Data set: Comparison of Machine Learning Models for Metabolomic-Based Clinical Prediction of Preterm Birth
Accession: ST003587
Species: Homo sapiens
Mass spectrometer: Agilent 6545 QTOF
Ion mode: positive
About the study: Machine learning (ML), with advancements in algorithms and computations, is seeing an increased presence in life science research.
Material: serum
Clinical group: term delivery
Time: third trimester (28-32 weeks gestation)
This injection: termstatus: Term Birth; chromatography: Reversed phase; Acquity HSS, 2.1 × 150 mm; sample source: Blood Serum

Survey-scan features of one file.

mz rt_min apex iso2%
66.018 0.73 9.0e2 -
168.025 0.74 1.2e3 -
73.532 0.75 3.0e3 -
126.999 0.75 1.7e3 -
91.014 0.75 2.3e3 -
68.982 0.75 1.1e3 -
157.083 0.76 1.3e3 -
309.164 0.76 2.8e3 -
146.081 0.76 7.0e2 -
168.077 0.77 4.6e3 -
130.086 0.77 1.7e3 -
133.097 0.77 7.7e2 -
116.071 0.77 6.1e2 -
331.146 0.77 7.9e2 -
169.095 0.78 9.1e2 -
204.957 0.78 8.8e2 -
310.185 0.78 6.4e2 -
189.160 0.79 2.2e3 -
156.077 0.79 2.1e3 -
272.943 0.79 1.5e3 -
243.941 0.79 7.5e2 -
288.921 0.79 7.1e2 -
408.917 0.79 6.7e2 -
340.930 0.79 6.6e2 -
355.056 0.80 7.2e2 -
287.069 0.80 1.0e3 -
200.040 0.80 7.7e2 -
353.128 0.81 6.5e2 -
327.050 0.81 1.5e3 -
191.076 0.82 4.3e3 -
600.879 0.82 9.3e2 -
906.823 0.82 3.8e3 -
974.810 0.82 2.7e3 -
668.867 0.82 1.4e3 -
736.854 0.82 1.3e3 -
804.842 0.82 1.1e3 -
310.911 0.82 8.9e2 -
872.829 0.82 8.3e2 -
940.817 0.82 6.5e2 -
242.924 0.83 4.3e3 -
378.898 0.83 1.0e3 -
446.886 0.83 9.9e2 -
221.018 0.83 3.3e3 -
454.202 0.83 2.1e3 -
476.184 0.83 1.1e3 -
297.068 0.83 7.9e2 -
484.052 0.84 3.1e3 -
556.857 0.84 2.3e3 -
624.845 0.84 1.9e3 -
692.832 0.84 1.9e3 -
552.039 0.84 7.8e2 -
420.883 0.85 4.0e3 -
352.896 0.85 3.0e3 -
488.870 0.85 2.4e3 -
284.909 0.85 1.1e3 -
354.892 0.85 9.5e2 -
422.880 0.85 8.7e2 -
553.167 0.85 7.4e2 -
490.867 0.85 7.2e2 -
548.826 0.85 6.1e2 -
218.919 0.85 4.6e3 -
410.854 0.85 1.6e3 -
478.841 0.85 1.1e3 -
546.828 0.85 1.0e3 -
232.896 0.85 8.4e2 -
412.852 0.85 7.6e2 -
344.864 0.85 7.5e2 -
480.838 0.85 6.2e2 -
342.867 0.86 9.6e2 -
274.880 0.86 7.7e2 -
364.052 0.86 8.4e2 -
400.826 0.86 7.6e2 -
402.823 0.86 6.5e2 -
391.119 0.87 8.6e2 -
298.063 0.87 6.4e2 -
206.894 0.87 1.8e3 -
208.891 0.87 1.1e3 -
317.157 0.88 6.5e2 -
225.034 0.88 6.4e2 -
264.851 0.88 6.3e2 -
266.849 0.88 6.7e2 -
287.243 0.89 7.5e2 -
383.114 0.91 4.0e3 -
90.091 0.91 2.1e3 -
314.777 0.91 1.2e3 -
193.155 0.91 7.1e2 -
227.124 0.91 2.8e3 -
254.823 0.91 2.0e3 -
196.864 0.91 1.5e3 -
219.026 0.91 1.4e3 -
258.817 0.91 1.3e3 -
494.841 0.91 1.0e3 -
376.927 0.91 8.9e2 -
432.692 0.91 8.1e2 -
374.733 0.91 8.0e2 -
106.086 0.91 7.5e2 -
370.739 0.91 6.5e2 -
312.781 0.91 5.9e2 -
80.947 0.92 2.9e3 -
372.736 0.92 1.0e3 -
430.695 0.92 9.8e2 -
156.042 0.92 9.1e2 -
320.965 0.92 8.9e2 -
152.022 0.92 6.9e2 -
96.922 0.92 6.2e2 -
316.775 0.92 5.9e2 -
146.117 0.92 4.7e3 -
198.862 0.92 1.5e3 -
154.058 0.92 1.1e3 -
256.820 0.93 2.6e3 -
340.046 0.93 1.2e3 -
82.945 0.93 7.9e2 -
396.007 0.93 7.6e2 -
160.035 0.93 9.6e2 -
378.924 0.94 9.9e2 -
150.112 0.94 6.4e2 -
74.096 0.94 5.9e2 -
318.968 0.95 1.5e3 -
214.140 0.95 1.4e3 -
116.106 0.95 1.6e3 -
166.084 0.96 2.1e3 -
174.149 0.96 1.9e3 -
143.117 0.96 1.5e3 -
153.102 0.96 9.0e2 -
156.100 0.96 8.1e2 -
338.049 0.96 4.1e3 -
176.127 0.96 1.8e3 -
251.195 0.96 1.8e3 -
123.091 0.96 1.1e3 -
208.154 0.96 1.0e3 -
270.957 0.96 8.4e2 -
215.175 0.96 8.2e2 -
158.117 0.97 2.8e3 -
180.101 0.97 2.4e3 -
158.153 0.97 2.3e3 -
154.084 0.97 2.0e3 -
241.154 0.97 1.9e3 -
276.216 0.97 1.9e3 -
261.011 0.97 1.5e3 -
302.122 0.97 1.7e3 -
169.058 0.97 8.1e2 -
224.127 0.97 6.0e2 -
102.091 0.98 8.7e2 -
172.133 0.98 7.0e2 -
196.096 0.98 6.1e2 -
175.119 0.98 2.0e3 -
204.123 0.98 1.4e3 -
137.071 0.98 6.1e2 -
214.130 0.99 8.3e2 -
160.107 0.99 5.9e2 -
213.123 0.99 1.9e3 -
291.067 0.99 1.3e3 -
203.143 0.99 1.1e3 -
164.091 0.99 6.6e2 -
138.053 1.00 2.2e3 -
147.076 1.00 1.9e3 -
170.078 1.00 9.5e2 -
172.040 1.00 6.2e2 -
178.107 1.01 2.6e3 -
188.128 1.01 1.7e3 -
320.157 1.01 1.0e3 -
110.071 1.01 8.8e2 -
244.079 1.01 7.5e2 -
156.063 1.01 1.8e3 -
142.047 1.01 8.9e2 -
128.070 1.01 7.8e2 -
187.108 1.01 6.9e2 -
210.112 1.01 6.2e2 -
174.113 1.01 6.0e2 -
226.116 1.01 6.0e2 -
212.089 1.01 5.9e2 -
176.102 1.01 5.9e2 -
119.089 1.02 2.9e3 -
150.058 1.02 2.2e3 -
120.065 1.02 1.4e3 -
299.195 1.02 7.2e2 -
282.118 1.02 6.6e2 -
182.081 1.02 2.2e3 -
229.118 1.02 1.1e3 -
224.089 1.02 7.8e2 -
152.069 1.02 6.6e2 -
234.097 1.02 6.0e2 -
199.117 1.03 4.7e3 -
291.104 1.03 3.3e3 -
208.069 1.03 1.5e3 -
240.083 1.03 1.4e3 -
232.118 1.03 1.4e3 -
173.042 1.03 1.1e3 -
159.027 1.03 9.7e2 -
214.128 1.03 8.9e2 -
230.065 1.03 8.2e2 -
206.102 1.03 6.9e2 -
192.123 1.03 6.4e2 -
130.086 1.03 4.6e3 -
169.035 1.03 3.1e3 -
260.112 1.03 2.5e3 -
186.112 1.03 2.0e3 -
231.083 1.03 2.0e3 -
324.127 1.03 1.7e3 -
219.083 1.03 1.2e3 -
216.097 1.03 8.6e2 -
146.092 1.03 8.0e2 -
289.088 1.04 3.2e3 -
262.127 1.04 2.0e3 -
294.153 1.04 1.5e3 -
220.117 1.04 1.3e3 -
200.089 1.04 1.2e3 -
261.093 1.04 9.1e2 -
247.078 1.04 7.8e2 -
172.096 1.04 7.2e2 -
205.049 1.04 6.7e2 -
249.095 1.04 6.1e2 -
218.102 1.04 4.2e3 -
198.074 1.04 1.8e3 -
127.047 1.04 1.6e3 -
126.055 1.04 1.6e3 -
202.108 1.04 1.4e3 -
190.107 1.04 1.2e3 -
188.092 1.04 1.1e3 -
134.026 1.04 7.1e2 -
305.120 1.04 6.8e2 -
308.133 1.04 6.1e2 -
213.036 1.05 3.7e3 -
130.049 1.05 3.1e3 -
187.058 1.05 3.1e3 -
217.068 1.05 1.9e3 -
160.097 1.05 1.2e3 -
70.065 1.05 8.8e2 -
245.099 1.05 7.4e2 -
140.031 1.06 7.1e2 -
276.143 1.06 6.6e2 -
192.086 1.06 1.4e3 -
228.084 1.06 1.3e3 -
86.096 1.06 1.3e3 -
175.048 1.06 8.5e2 -
205.067 1.07 1.0e3 -
223.082 1.07 8.8e2 -
104.070 1.07 7.5e2 -
184.058 1.08 7.3e2 -
153.064 1.11 9.3e2 -
90.054 1.11 6.7e2 -
154.047 1.12 2.6e3 -
100.075 1.13 5.9e2 -
98.984 1.14 1.6e3 -
131.929 1.14 1.4e3 -
223.048 1.14 1.0e3 -
89.071 1.15 8.9e2 -
156.036 1.16 2.2e3 -
172.956 1.16 6.6e2 -
182.950 1.17 9.7e2 -
112.530 1.18 2.9e3 -
81.009 1.18 7.2e2 -
209.059 1.18 2.0e3 -
238.013 1.19 2.2e3 -
202.059 1.19 9.2e2 -
103.022 1.19 2.2e3 -
188.000 1.19 1.1e3 -
114.024 1.20 1.1e3 -
215.069 1.20 1.9e3 -
157.084 1.21 2.0e3 -
137.019 1.21 9.4e2 -
86.517 1.22 1.7e3 -
94.504 1.22 1.3e3 -
286.044 1.22 9.8e2 -
132.003 1.22 9.4e2 -
147.030 1.22 6.4e2 -
311.064 1.22 7.7e2 -
193.997 1.23 1.4e3 -
269.053 1.23 3.7e3 -
192.979 1.23 2.8e3 -
132.987 1.23 2.1e3 -
89.507 1.23 1.8e3 -
104.039 1.23 1.3e3 -
158.046 1.23 1.3e3 -
191.971 1.23 8.0e2 -
270.107 1.23 6.9e2 -
120.014 1.23 6.4e2 -
66.004 1.24 1.6e3 -
158.962 1.24 1.1e3 -
136.048 1.24 8.4e2 -
324.127 1.25 1.5e3 -
154.084 1.25 1.3e3 -
196.041 1.25 1.2e3 -
313.080 1.25 1.0e3 -
333.045 1.25 5.9e2 -
219.083 1.25 2.4e3 -
156.063 1.25 2.3e3 -
240.083 1.25 8.8e2 -
140.031 1.25 7.9e2 -
303.030 1.25 7.9e2 -
111.020 1.25 6.6e2 -
195.119 1.25 6.2e2 -
230.063 1.26 1.9e3 -
299.028 1.26 1.7e3 -
126.053 1.26 1.5e3 -
119.035 1.26 1.1e3 -
104.070 1.26 7.0e2 -
315.000 1.26 6.8e2 -
269.159 1.26 6.6e2 -
290.085 1.26 6.5e2 -
274.186 1.26 6.2e2 -
332.127 1.26 6.2e2 -
102.091 1.26 6.0e2 -
302.120 1.27 4.1e3 -
148.096 1.27 4.0e3 -
95.049 1.27 4.0e3 -
190.107 1.27 3.7e3 -
186.112 1.27 3.4e3 -
205.067 1.27 2.9e3 -
153.040 1.27 2.8e3 -
388.228 1.27 2.6e3 -
287.650 1.27 2.5e3 -
173.042 1.27 2.5e3 -
158.117 1.27 2.3e3 -
104.052 1.27 2.1e3 -
204.064 1.27 1.9e3 -
191.019 1.27 1.5e3 -
244.121 1.27 1.5e3 -
102.055 1.27 1.4e3 -
231.046 1.27 1.4e3 -
172.096 1.27 1.3e3 -
284.169 1.27 1.3e3 -
116.106 1.27 1.3e3 -
152.031 1.27 1.3e3 -
147.075 1.27 1.2e3 -
187.108 1.27 1.2e3 -
236.112 1.27 1.1e3 -
203.138 1.27 1.1e3 -
267.058 1.27 1.1e3 -
248.112 1.27 1.1e3 -
206.102 1.27 1.0e3 -
308.132 1.27 1.0e3 -
127.048 1.27 1.0e3 -
102.127 1.27 1.0e3 -
172.040 1.27 1.0e3 -
219.017 1.27 9.9e2 -
381.135 1.27 9.8e2 -
574.291 1.27 9.7e2 -
132.065 1.27 9.4e2 -
146.091 1.27 9.1e2 -
254.123 1.27 9.0e2 -
242.100 1.27 8.7e2 -
222.132 1.27 8.5e2 -
167.089 1.27 8.5e2 -
246.139 1.27 8.0e2 -
245.063 1.27 7.9e2 -
190.143 1.27 7.2e2 -
143.117 1.27 7.2e2 -
278.644 1.27 7.2e2 -
84.044 1.27 7.0e2 -
293.241 1.27 6.6e2 -
310.146 1.27 6.4e2 -
200.052 1.27 6.3e2 -
115.049 1.27 6.3e2 -
224.089 1.27 6.2e2 -
359.044 1.27 6.1e2 -
275.072 1.27 6.0e2 -
157.097 1.27 5.9e2 -
147.043 1.27 4.5e3 -
91.054 1.27 4.5e3 -
232.117 1.27 3.9e3 -
208.153 1.27 3.2e3 -
234.097 1.27 2.8e3 -
312.110 1.27 2.6e3 -
138.090 1.27 2.5e3 -
216.097 1.27 2.3e3 -
160.107 1.27 2.2e3 -
176.091 1.27 2.2e3 -
194.618 1.27 2.1e3 -
174.150 1.27 2.1e3 -
318.118 1.27 1.9e3 -
144.101 1.27 1.8e3 -
204.123 1.27 1.8e3 -
210.112 1.27 1.6e3 -
326.122 1.27 1.5e3 -
216.122 1.27 1.5e3 -
299.195 1.27 1.5e3 -
259.128 1.27 1.5e3 -
128.070 1.27 1.5e3 -
214.106 1.27 1.3e3 -
172.133 1.27 1.2e3 -
386.200 1.27 1.1e3 -
293.169 1.27 1.1e3 -
114.054 1.27 1.1e3 -
200.125 1.27 1.1e3 -
176.127 1.27 1.1e3 -
139.050 1.27 1.0e3 -
234.133 1.27 1.0e3 -
190.052 1.27 1.0e3 -
171.148 1.27 9.9e2 -
315.190 1.27 9.1e2 -
250.127 1.27 8.6e2 -
227.138 1.27 8.5e2 -
162.076 1.27 7.8e2 -
337.061 1.27 7.5e2 -
227.102 1.27 7.4e2 -
450.194 1.27 7.4e2 -
146.081 1.27 7.4e2 -
201.123 1.27 7.2e2 -
208.068 1.27 7.0e2 -
